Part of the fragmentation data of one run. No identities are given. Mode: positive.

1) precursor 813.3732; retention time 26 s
mz = [116.0723, 155.0811, 195.1141, 265.0949, 286.1422, 301.1506, 343.1599, 358.1797, 471.2185, 472.2130, 622.0372, 669.2828, 742.3433, 796.3646, 810.3823, 811.3546, 813.3735]
intensity = [5, 6, 6, 6, 5, 17, 7, 7, 79, 12, 6, 7, 9, 6, 8, 26, 100]

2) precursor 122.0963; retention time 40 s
mz = [77.0379, 78.0406, 79.0529, 95.0485, 103.0538, 104.0574, 105.0477, 105.0695, 106.0723]
intensity = [41, 4, 35, 9, 80, 9, 4, 100, 13]

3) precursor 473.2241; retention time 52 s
mz = [72.0808, 116.0698, 141.0624, 177.0665, 179.0779, 183.1186, 188.0693, 195.0764, 196.0806, 213.0909, 223.0726, 224.0754, 241.0833, 294.1476, 327.1016]
intensity = [4, 11, 4, 3, 4, 6, 5, 71, 4, 4, 100, 12, 5, 7, 4]

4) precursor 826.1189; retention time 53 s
mz = [188.0711, 189.0747, 205.0973, 540.0051, 622.0297, 623.0333]
intensity = [35, 5, 11, 4, 100, 14]

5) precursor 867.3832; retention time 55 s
mz = [414.1982, 438.1964, 439.1965, 511.2526, 512.2524, 681.3202, 682.3278, 683.3196, 684.3268, 867.3843]
intensity = [10, 8, 5, 66, 16, 100, 38, 8, 6, 78]

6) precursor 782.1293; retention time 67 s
mz = [144.0809, 145.0844, 161.1079, 622.0284]
intensity = [100, 10, 18, 17]

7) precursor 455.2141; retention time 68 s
mz = [72.0787, 116.0712, 122.0613, 167.0844, 179.0826, 195.0771, 196.0835, 223.0432, 223.0726, 224.0760, 232.1482, 294.1452, 322.1406]
intensity = [3, 13, 5, 4, 8, 63, 6, 3, 100, 9, 6, 7, 5]

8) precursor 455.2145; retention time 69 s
mz = [116.0680, 122.0617, 133.0776, 144.0804, 161.0741, 166.0495, 195.0771, 196.0805, 213.0914, 223.0717, 224.0736, 225.0818, 232.1430, 276.1337, 294.1445, 322.1335]
intensity = [12, 3, 3, 7, 4, 5, 87, 9, 4, 100, 11, 5, 4, 4, 16, 7]

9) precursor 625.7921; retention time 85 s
mz = [393.9709, 475.9900, 477.9926, 540.0062, 541.0087, 558.0163, 622.0288, 623.0316, 624.0339]
intensity = [3, 3, 6, 8, 9, 3, 46, 100, 18]

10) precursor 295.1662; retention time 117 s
mz = [91.0528, 119.0494, 136.0748, 137.0799, 252.9715]
intensity = [16, 11, 100, 11, 3]

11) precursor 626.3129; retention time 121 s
mz = [286.1400, 394.9763, 456.2051, 478.9943, 540.0011, 541.0081, 622.0272, 623.0314, 624.0341]
intensity = [7, 3, 4, 3, 3, 12, 5, 100, 33]

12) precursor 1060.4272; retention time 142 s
mz = [187.0720, 225.0938, 242.1141, 247.1146, 260.1251, 304.1358, 329.1478, 386.1785, 411.1533, 429.1622, 444.1898, 524.2091, 581.2242, 632.2706, 633.2754, 634.2780, 652.2578, 653.2647, 670.2661, 739.2894, 757.3002, 815.3251, 1060.4254]
intensity = [5, 4, 5, 8, 4, 6, 8, 4, 10, 4, 5, 4, 5, 53, 10, 7, 8, 6, 5, 9, 8, 6, 100]

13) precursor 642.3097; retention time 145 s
mz = [70.0615, 127.0849, 129.0997, 143.0822, 155.0793, 159.0777, 171.0764, 183.1501, 187.0747, 189.1161, 211.1460, 240.1713, 244.1295, 268.1328, 268.1716, 285.1561, 286.1776, 287.1817, 343.1955, 353.2202, 381.2136, 456.2451, 457.2491, 602.0189]
intensity = [5, 5, 7, 7, 11, 7, 25, 14, 15, 5, 7, 6, 5, 10, 6, 5, 64, 6, 10, 16, 14, 100, 34, 11]

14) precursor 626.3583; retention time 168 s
mz = [101.0695, 175.1170, 183.1128, 197.1275, 339.1654, 476.9976, 478.9999, 540.0056, 541.0049, 559.0131, 622.0226, 623.0296, 624.0285, 626.3614]
intensity = [4, 4, 4, 5, 10, 4, 3, 3, 10, 3, 6, 100, 26, 46]

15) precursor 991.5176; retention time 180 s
mz = [70.0616, 169.1322, 187.1058, 207.0630, 217.1381, 254.1499, 272.1646, 347.1000, 468.2776, 524.2591, 525.2917, 721.3389, 750.3995, 777.3908, 807.4211, 808.4381, 991.5173]
intensity = [7, 5, 6, 8, 6, 7, 5, 6, 9, 7, 10, 5, 6, 7, 9, 7, 100]

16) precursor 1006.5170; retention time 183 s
mz = [143.0797, 173.0910, 191.0788, 268.1371, 286.1376, 318.1432, 381.2053, 399.1917, 400.1928, 456.2064, 551.3174, 608.3430, 666.3395, 716.3937, 836.4143, 837.4129, 838.4305, 891.4556, 1003.4977, 1004.3340, 1006.5161]
intensity = [6, 15, 6, 5, 10, 5, 9, 48, 9, 21, 7, 9, 12, 7, 33, 31, 5, 10, 8, 5, 100]

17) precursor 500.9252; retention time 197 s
mz = [70.0634, 86.0951, 110.0711, 111.0741, 115.0847, 136.0756, 155.0818, 157.0954, 158.0932, 159.0936, 172.0732, 173.1308, 175.1222, 178.1359, 187.1447, 201.1233, 212.1380, 223.1539, 230.1548, 233.1294, 234.1267, 251.1507, 255.0665, 255.1457, 267.1511, 272.1724, 290.1661, 308.1733, 318.1537, 388.1589, 394.2233, 405.1877, 406.1929, 418.2185, 422.2141, 435.2362]
intensity = [17, 13, 54, 7, 5, 100, 10, 8, 11, 6, 11, 6, 19, 7, 5, 6, 10, 8, 5, 17, 9, 10, 26, 24, 5, 22, 8, 8, 7, 6, 12, 10, 6, 6, 30, 25]

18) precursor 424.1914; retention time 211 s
mz = [124.0760, 180.1027, 181.1058, 303.1680, 304.1770]
intensity = [14, 100, 15, 14, 4]

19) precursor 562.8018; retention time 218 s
mz = [70.0625, 72.0807, 86.0959, 116.0693, 120.0823, 151.0404, 155.0483, 169.0970, 172.0713, 173.0720, 180.1029, 183.1505, 184.1529, 186.1226, 197.1272, 199.0737, 211.1554, 214.0833, 214.1195, 215.1398, 216.1426, 217.0778, 226.1224, 241.0961, 259.1050, 298.1394, 299.1431, 313.1869, 327.1624, 353.1128, 354.1168, 370.1366, 388.1487, 424.1743, 424.2557, 487.2135]
intensity = [13, 5, 3, 3, 4, 12, 4, 3, 5, 3, 3, 9, 3, 9, 4, 3, 4, 3, 6, 100, 19, 4, 4, 7, 9, 4, 3, 4, 4, 4, 4, 4, 3, 4, 4, 5]

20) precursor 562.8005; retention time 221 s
mz = [72.0787, 120.0796, 137.0601, 138.0655, 151.0396, 152.0407, 157.0608, 159.0909, 179.0701, 199.1075, 213.1205, 215.1418, 221.0999, 255.0679, 303.1872, 385.2178, 406.1662, 424.1968]
intensity = [5, 20, 27, 5, 100, 8, 5, 5, 17, 6, 6, 18, 5, 5, 6, 13, 5, 5]

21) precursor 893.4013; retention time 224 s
mz = [271.2050, 272.2101, 283.2081, 313.2176, 314.2203, 331.2274, 332.2318, 333.2317, 349.2380, 350.2417]
intensity = [11, 3, 5, 13, 3, 100, 23, 4, 39, 7]

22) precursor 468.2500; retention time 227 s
mz = [70.0647, 84.0828, 115.0842, 120.0802, 147.1152, 151.1098, 156.0772, 180.1011, 185.1664, 211.1281, 213.1600, 225.1346, 270.1397, 271.1448, 283.1403, 285.1613, 286.1645, 301.0744, 309.1592, 343.1667, 344.1747, 345.1798, 346.1846, 466.2894, 468.2488]
intensity = [4, 3, 5, 3, 4, 5, 3, 6, 4, 5, 4, 4, 4, 4, 4, 20, 6, 3, 3, 14, 100, 25, 4, 5, 12]

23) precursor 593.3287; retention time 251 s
mz = [127.0381, 203.0539, 261.1851, 337.2531, 342.1590, 343.1664, 344.1696, 345.1703, 355.2622, 356.2713, 357.2645, 373.2777, 447.2411, 448.2384, 457.2529, 465.2139, 465.2492, 466.2297, 467.2392, 468.2527, 473.2780, 507.2628, 575.3098, 591.3193, 593.3290]
intensity = [1, 1, 1, 1, 1, 29, 9, 2, 6, 2, 1, 2, 2, 1, 1, 2, 2, 3, 3, 2, 1, 1, 1, 10, 100]

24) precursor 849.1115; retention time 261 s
mz = [271.0612, 272.0640, 273.0674, 309.0077, 327.0190, 328.0248, 344.9534, 345.0303, 346.0347, 363.0378, 364.0430, 444.0300, 565.0688, 576.2509, 579.0602, 579.2874, 580.0635, 580.2870, 581.0620, 597.0701, 598.0748, 599.0739]
intensity = [81, 7, 4, 21, 27, 4, 3, 41, 8, 55, 16, 8, 5, 3, 100, 23, 40, 14, 9, 70, 22, 8]

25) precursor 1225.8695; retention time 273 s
mz = [355.2645, 356.2677, 373.2748, 374.2781, 375.2809, 391.2855, 392.2889, 799.5711, 817.5810, 818.5853]
intensity = [72, 18, 100, 26, 4, 18, 5, 5, 8, 5]

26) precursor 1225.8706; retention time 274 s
mz = [355.2647, 356.2679, 373.2749, 374.2786, 375.2817, 391.2858, 392.2896, 407.2797, 799.5711, 817.5820]
intensity = [67, 16, 100, 26, 4, 14, 3, 6, 4, 5]

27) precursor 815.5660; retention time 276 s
mz = [245.1540, 325.2532, 326.2578, 335.2383, 336.2436, 353.2487, 354.2536, 355.2638, 356.2672, 371.2595, 372.2629, 373.2736, 374.2769, 389.2697, 390.2720, 391.2779, 407.2798, 408.2838]
intensity = [4, 11, 3, 12, 4, 48, 15, 29, 6, 100, 28, 16, 4, 87, 27, 3, 44, 13]

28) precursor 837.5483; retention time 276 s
mz = [427.2462, 428.2499, 429.2616, 430.2661, 431.2755, 447.2732, 448.2774]
intensity = [8, 4, 100, 30, 12, 12, 3]

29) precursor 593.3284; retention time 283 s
mz = [145.0884, 161.1357, 164.9216, 203.0517, 343.1671, 344.1727, 353.2515, 355.2634, 356.2659, 357.2818, 395.2299, 396.2336, 413.2404, 414.2333, 417.2378, 431.2502, 449.2637, 465.2509, 467.2400, 470.3451, 493.1867, 494.2036, 511.2068, 512.2045, 520.3175, 529.2072, 533.2123, 545.2186, 549.1817, 567.1887, 591.3146, 593.3290]
intensity = [2, 2, 3, 2, 11, 2, 1, 4, 3, 2, 5, 2, 9, 3, 4, 4, 2, 2, 3, 3, 6, 2, 10, 2, 1, 5, 2, 2, 2, 2, 3, 100]

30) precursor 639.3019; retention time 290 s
mz = [209.1278, 245.1538, 271.1706, 289.1518, 301.1566, 302.1582, 303.1396, 328.1404, 329.1512, 330.1536, 335.2341, 353.1484, 353.2470, 354.2582, 355.2661, 356.2664, 369.1847, 371.1589, 371.2599, 372.2665, 389.2660, 401.1702, 413.1665, 426.1847, 429.1653, 430.1683, 431.1837, 432.1847, 443.1927, 444.1900, 445.2225, 461.2001, 481.2514, 516.2328, 517.2360, 639.3027]
intensity = [9, 16, 22, 7, 99, 22, 9, 15, 31, 7, 31, 7, 58, 18, 23, 8, 7, 8, 33, 9, 8, 10, 14, 7, 100, 20, 66, 19, 29, 10, 7, 7, 9, 34, 16, 38]

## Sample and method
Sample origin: Acinonyx jubatus
Acquired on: maXis
Data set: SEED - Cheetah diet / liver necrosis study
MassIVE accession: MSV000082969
